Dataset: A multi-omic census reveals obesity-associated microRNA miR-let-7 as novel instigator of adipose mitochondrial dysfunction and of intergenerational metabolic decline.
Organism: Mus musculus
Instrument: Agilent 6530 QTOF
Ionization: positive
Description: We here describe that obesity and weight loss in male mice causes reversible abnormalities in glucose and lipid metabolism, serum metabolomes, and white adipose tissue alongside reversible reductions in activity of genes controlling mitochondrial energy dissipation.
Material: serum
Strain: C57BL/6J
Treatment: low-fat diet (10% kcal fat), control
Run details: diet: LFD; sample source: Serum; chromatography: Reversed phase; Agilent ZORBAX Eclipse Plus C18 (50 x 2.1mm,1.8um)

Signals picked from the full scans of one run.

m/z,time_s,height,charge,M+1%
64.017,52,4.6e4,-,-
164.921,52,3.0e4,-,-
708.820,53,8.7e3,-,-
90.977,53,4.9e4,-,-
844.793,53,6.6e3,-,-
912.780,53,6.2e3,-,-
980.769,53,4.7e3,-,-
226.952,53,1.4e5,1,4
158.964,53,4.3e4,-,-
362.927,53,2.9e4,-,-
430.915,53,2.7e4,1,8
498.902,53,1.8e4,-,-
242.926,53,1.7e4,-,-
566.889,53,1.6e4,1,10
294.939,53,1.6e4,-,-
634.876,53,1.3e4,1,11
702.864,53,1.2e4,1,14
770.850,53,1.0e4,1,15
838.837,53,8.9e3,-,-
906.826,53,6.2e3,-,-
446.888,53,5.3e3,-,-
378.900,53,5.2e3,-,-
488.873,54,6.3e3,-,-
624.846,54,5.3e3,-,-
216.923,54,3.8e4,-,-
218.921,54,1.3e4,-,-
352.898,54,8.4e3,-,-
80.948,55,1.5e4,-,-
206.894,55,8.6e3,-,-
219.083,55,6.0e3,-,-
82.945,55,5.6e3,-,-
208.891,55,5.5e3,-,-
280.092,56,1.3e4,1,9
296.066,56,5.8e3,-,-
197.101,56,5.7e3,-,-
128.068,57,1.9e4,1,7
225.035,57,4.6e3,-,-
191.041,57,4.3e3,-,-
96.922,57,5.3e3,-,-
254.824,57,4.2e3,-,-
104.108,57,2.8e5,1,6
106.087,57,5.8e4,1,6
147.077,57,3.8e4,-,-
219.027,57,3.1e4,-,-
175.119,57,1.9e4,-,-
169.059,57,1.8e4,-,-
130.050,57,1.2e4,1,7
198.863,57,5.5e3,-,-
320.967,57,5.5e3,-,-
196.865,57,4.6e3,-,-
256.821,57,4.5e3,-,-
203.053,58,3.0e5,1,6
383.116,58,6.2e4,1,14
261.013,58,7.5e3,-,-
198.086,58,5.7e3,1,12
145.050,58,5.3e3,-,-
221.187,58,5.1e3,-,-
140.068,58,4.0e4,-,-
156.043,58,1.0e4,-,-
120.066,58,8.6e3,-,-
318.970,58,7.1e3,-,-
223.093,59,9.3e3,1,10
162.113,59,1.8e5,1,8
193.155,59,1.2e4,1,10
151.144,59,8.3e3,-,-
279.192,59,6.4e3,1,21
241.103,59,6.0e3,-,-
61.041,59,1.7e5,1,2
257.147,59,8.5e3,1,11
121.068,60,5.0e4,-,-
203.148,60,2.3e4,1,9
184.095,60,1.8e4,1,9
114.067,60,7.5e3,-,-
83.022,60,4.7e3,-,-
427.095,60,4.5e3,1,18
154.059,60,2.8e4,1,5
164.094,60,1.3e4,1,9
136.048,60,9.5e3,-,-
118.086,60,4.8e4,1,6
249.156,60,3.8e4,1,12
170.033,60,1.1e4,-,-
271.138,60,8.0e3,1,12
281.172,60,6.4e3,1,14
132.077,61,2.2e5,1,5
263.147,61,5.6e3,-,-
116.071,61,1.0e5,1,6
146.118,61,5.3e4,-,-
147.116,61,7.2e3,-,-
257.075,62,5.2e3,-,-
187.058,62,5.5e3,-,-
265.139,63,5.0e3,1,15
141.066,64,4.3e3,-,-
147.109,64,4.2e3,-,-
176.163,64,4.2e3,-,-
190.144,64,6.1e3,-,-
180.123,64,4.8e3,-,-
231.048,65,4.7e3,1,11
164.923,66,6.7e3,-,-
64.017,66,2.5e4,-,-
348.071,66,1.2e4,1,13
392.034,66,5.8e3,1,20
370.052,67,9.3e3,1,15
106.087,67,3.0e4,-,-
266.075,68,1.2e4,1,12
244.094,68,1.1e4,-,-
112.051,68,9.3e3,-,-
142.942,68,5.4e3,-,-
136.062,69,6.6e3,-,-
200.975,70,6.0e3,-,-
178.993,70,1.7e4,-,-
132.987,70,1.0e4,1,5
160.133,71,4.7e5,1,8
364.065,71,5.2e3,-,-
162.050,72,9.9e3,-,-
118.087,72,1.2e6,1,6
72.082,72,3.1e5,1,5
171.074,72,1.0e4,-,-
149.092,72,9.3e3,1,8
130.086,73,2.7e4,1,8
148.096,73,9.1e3,-,-
267.061,73,5.1e3,-,-
267.059,74,5.1e3,-,-
134.081,75,3.1e4,-,-
190.994,75,8.6e3,-,-
156.063,75,7.2e4,1,6
155.043,75,3.8e4,-,-
133.061,75,3.0e4,-,-
162.113,75,1.5e4,-,-
115.051,75,1.1e4,-,-
280.140,76,2.2e4,1,12
262.129,76,5.7e3,1,18
112.051,76,1.7e4,-,-
455.188,76,1.5e4,1,29
302.122,76,6.1e3,-,-
250.080,76,5.0e3,-,-
139.050,77,1.2e4,-,-
228.098,77,6.0e3,1,17
196.097,77,5.1e3,1,15
211.070,77,7.7e3,1,13
168.065,78,1.5e4,-,-
150.055,78,6.5e3,-,-
192.159,79,1.4e4,1,12
76.040,79,8.7e3,-,-
118.050,79,8.0e3,-,-
162.015,79,6.6e3,-,-
407.239,80,2.9e4,1,20
226.106,80,1.1e4,-,-
204.124,80,1.5e6,1,10
85.029,80,7.3e3,-,-
213.000,80,7.1e3,-,-
144.101,80,4.4e3,-,-
169.036,80,1.7e5,1,7
191.018,80,9.3e3,-,-
381.028,80,7.6e3,-,-
145.050,80,7.4e3,-,-
390.984,80,4.3e3,1,19
359.045,80,4.3e3,-,-
308.033,81,1.3e4,-,-
253.045,81,1.2e4,-,-
330.017,81,1.2e4,-,-
308.086,81,7.9e3,-,-
123.057,82,1.9e4,-,-
303.032,82,4.3e3,-,-
278.574,82,1.0e4,2,27
556.137,82,7.9e3,1,23
182.043,82,6.4e3,-,-
150.059,83,4.3e5,1,6
133.032,83,4.8e4,-,-
104.054,83,2.8e4,-,-
135.004,83,1.7e4,-,-
113.022,83,1.1e4,-,-
56.050,83,7.8e3,-,-
102.055,83,5.6e3,-,-
194.022,83,5.5e3,-,-
137.046,83,3.6e4,1,8
159.028,83,1.9e4,-,-
205.030,83,1.0e4,1,9
104.106,83,6.0e3,1,11
91.039,83,6.0e3,-,-
295.065,83,4.3e3,-,-
172.040,83,4.3e3,-,-
184.058,84,2.4e4,-,-
162.076,84,1.5e4,-,-
116.071,84,1.2e4,-,-
144.066,84,6.3e3,-,-
162.110,84,7.1e3,-,-
451.007,84,5.2e3,-,-
229.155,85,7.2e4,1,13
147.077,85,1.2e4,-,-
643.034,85,5.2e3,1,23
215.017,85,3.7e5,1,7
210.061,85,2.4e4,1,10
230.990,85,2.0e4,1,10
409.020,85,2.0e4,1,15
129.019,85,1.8e4,-,-
175.024,85,1.4e4,-,-
429.025,85,1.4e4,1,18
438.981,85,1.1e4,1,26
224.149,85,1.1e4,1,14
132.077,85,1.1e4,-,-
193.034,85,9.8e3,-,-
147.029,85,9.4e3,-,-
407.040,85,8.9e3,1,23
314.087,85,7.7e3,-,-
139.003,85,5.3e3,-,-
157.013,85,4.3e3,-,-
236.999,85,1.9e4,-,-
312.112,85,1.8e4,1,13
106.086,85,9.2e3,-,-
287.981,85,7.5e3,-,-
615.034,85,5.9e3,1,20
437.975,85,4.7e3,-,-
307.024,86,4.7e3,-,-
290.136,87,1.0e4,-,-
176.055,87,4.5e3,-,-
198.038,87,5.9e3,-,-
129.052,88,9.1e3,-,-
135.003,88,7.7e3,-,-
218.139,88,6.4e3,-,-
385.129,88,1.2e4,1,23
193.069,88,5.1e3,-,-
248.150,89,5.5e4,1,13
307.085,89,1.8e5,2,27
613.160,89,1.6e5,1,24
635.141,89,2.8e4,1,27
484.116,89,5.3e3,1,26
657.123,89,4.6e3,1,30
667.078,90,5.2e3,-,-
202.119,90,6.5e3,1,16
262.130,90,6.1e3,-,-
84.045,91,6.1e3,-,-
130.050,91,1.8e5,1,6
153.041,91,4.1e4,1,8
259.093,91,1.4e4,-,-
152.032,91,8.4e3,-,-
263.124,91,4.8e3,-,-
184.059,92,8.5e3,-,-
162.076,92,6.3e3,-,-
162.111,93,4.7e3,-,-
154.048,95,9.1e3,-,-
114.065,95,4.8e3,-,-
140.068,96,5.4e3,1,9
113.035,96,6.2e4,-,-
245.077,96,3.0e4,1,13
267.059,97,1.1e4,1,12
212.053,97,5.0e3,-,-
87.045,97,4.4e3,-,-
248.150,98,9.0e4,1,13
190.071,98,4.2e3,-,-
344.134,98,4.4e3,1,19
339.156,100,9.6e4,1,18
261.145,101,9.0e3,-,-
182.082,102,6.9e5,1,10
165.055,102,8.1e4,1,9
136.076,102,6.5e4,1,10
119.050,102,7.3e3,-,-
123.044,102,1.6e4,1,8
204.064,102,6.9e3,-,-
147.044,102,4.5e3,-,-
280.092,102,4.4e3,-,-
248.150,103,5.6e4,1,12
100.076,104,7.0e3,-,-
158.003,104,5.2e3,-,-
141.959,106,9.2e3,-,-
189.074,106,4.8e3,-,-
182.985,106,4.6e3,-,-
132.102,109,1.6e6,1,7
86.097,109,3.3e5,1,5
154.084,109,4.6e3,-,-
101.024,110,2.9e4,1,6
275.008,110,6.4e3,-,-
261.020,110,6.0e3,1,14
279.029,110,9.6e3,1,10
162.998,110,9.3e3,1,6
379.045,110,4.7e3,-,-
322.108,110,4.2e3,-,-
213.980,110,1.6e4,-,-
339.155,112,8.0e4,1,18
100.076,112,6.1e3,-,-
169.058,112,5.5e3,-,-
245.161,112,4.5e3,1,16
276.145,113,5.4e3,-,-
147.077,113,5.2e3,-,-
294.155,113,2.3e4,1,16
268.105,114,1.7e5,1,13
136.062,114,1.6e4,1,8
351.090,115,5.1e3,-,-
87.045,115,3.0e4,1,4
337.108,115,1.4e4,1,15
127.037,115,7.4e3,-,-
105.055,115,5.3e3,-,-
149.019,115,1.3e4,-,-
200.001,115,7.1e3,-,-
241.026,115,4.9e3,1,15
233.061,116,1.6e4,1,11
247.049,116,5.2e3,-,-
154.084,118,5.3e3,-,-
132.102,118,2.1e6,1,7
86.097,118,3.8e5,1,6
294.155,123,2.1e4,1,15
252.145,125,5.5e3,-,-
297.071,125,2.2e4,1,10
275.090,125,1.8e4,-,-
319.053,125,1.2e4,-,-
175.047,127,9.5e3,-,-
284.100,127,1.1e4,1,12
152.057,127,4.9e3,-,-
307.046,129,6.4e3,1,14
559.151,129,5.1e3,1,24
137.046,129,2.4e4,1,8
291.070,129,1.8e4,1,16
269.089,129,1.2e4,1,13
276.145,129,7.2e3,1,16
106.086,131,5.7e3,-,-
218.139,136,1.6e5,1,12
229.155,139,5.9e3,1,18
348.177,140,4.4e4,1,16
349.179,140,8.2e3,1,18
140.068,142,5.2e3,-,-
189.103,146,5.4e3,-,-
143.035,149,1.6e4,-,-
121.051,149,2.6e5,1,7
294.018,150,8.0e3,-,-
268.175,151,6.2e3,1,16
102.013,152,4.3e3,-,-
187.058,152,2.1e4,1,8
165.076,153,1.0e4,-,-
182.102,153,8.4e3,1,10
189.053,153,6.4e3,-,-
173.079,154,1.3e5,1,7
151.096,154,5.7e4,1,7
168.123,154,1.8e4,1,6
89.060,154,5.2e3,-,-
262.165,155,1.4e4,1,13
160.076,163,1.3e5,1,12
118.086,163,7.5e3,1,8
177.102,164,1.2e5,1,12
353.197,164,8.0e3,-,-
415.119,164,6.8e3,1,25
114.066,164,4.7e3,-,-
106.086,174,5.0e3,-,-
339.155,175,5.5e3,-,-
115.040,175,4.9e3,-,-
201.074,176,4.4e3,-,-
122.094,177,6.0e3,-,-
285.084,181,1.4e4,1,16
153.041,182,1.0e4,-,-
189.102,187,7.6e3,1,15
141.959,191,1.5e4,-,-
182.985,195,8.7e3,1,14
247.129,197,1.8e4,1,15
144.065,198,1.0e4,-,-
320.096,202,4.6e3,1,19
209.092,202,9.7e3,1,13
125.986,203,4.7e3,-,-
279.101,205,9.1e3,1,14
158.003,206,8.3e3,-,-
233.100,206,5.1e3,-,-
922.010,207,6.1e4,1,20
505.225,208,4.8e3,1,27
378.133,209,4.9e3,1,17
103.054,210,2.2e4,1,10
149.060,210,1.0e4,1,12
166.087,210,1.6e6,1,10
120.081,210,3.3e5,-,-
121.081,210,4.5e4,-,-
131.049,210,1.5e4,1,9
107.050,210,9.9e3,-,-
77.039,210,8.8e3,1,8
250.094,212,5.6e3,-,-
406.712,215,1.8e5,2,42
319.116,215,6.5e4,1,11
146.081,215,6.4e4,1,8
812.414,215,5.6e4,1,41
341.097,215,4.6e4,1,11
76.040,215,2.6e4,-,-
363.079,215,1.9e4,1,13
834.396,215,1.1e4,1,42
168.064,215,6.2e3,1,12
357.070,215,6.1e3,-,-
433.672,215,5.6e3,2,45
127.050,215,1.4e4,-,-
397.704,215,7.0e3,2,59
328.139,216,5.8e3,1,22
318.152,217,4.7e3,-,-
296.171,217,6.7e3,-,-
308.033,217,6.1e4,1,7
330.014,217,1.5e4,-,-
198.075,217,5.0e3,-,-
198.073,218,5.4e3,-,-
276.181,219,5.7e3,1,17
178.123,219,5.2e3,-,-
290.160,220,1.2e4,1,14
231.085,220,1.1e4,-,-
387.711,220,8.9e3,2,40
312.201,220,5.6e3,1,15
89.507,221,6.4e3,-,-
311.124,221,1.7e4,1,17
140.068,222,4.4e3,-,-
201.074,223,4.6e3,-,-
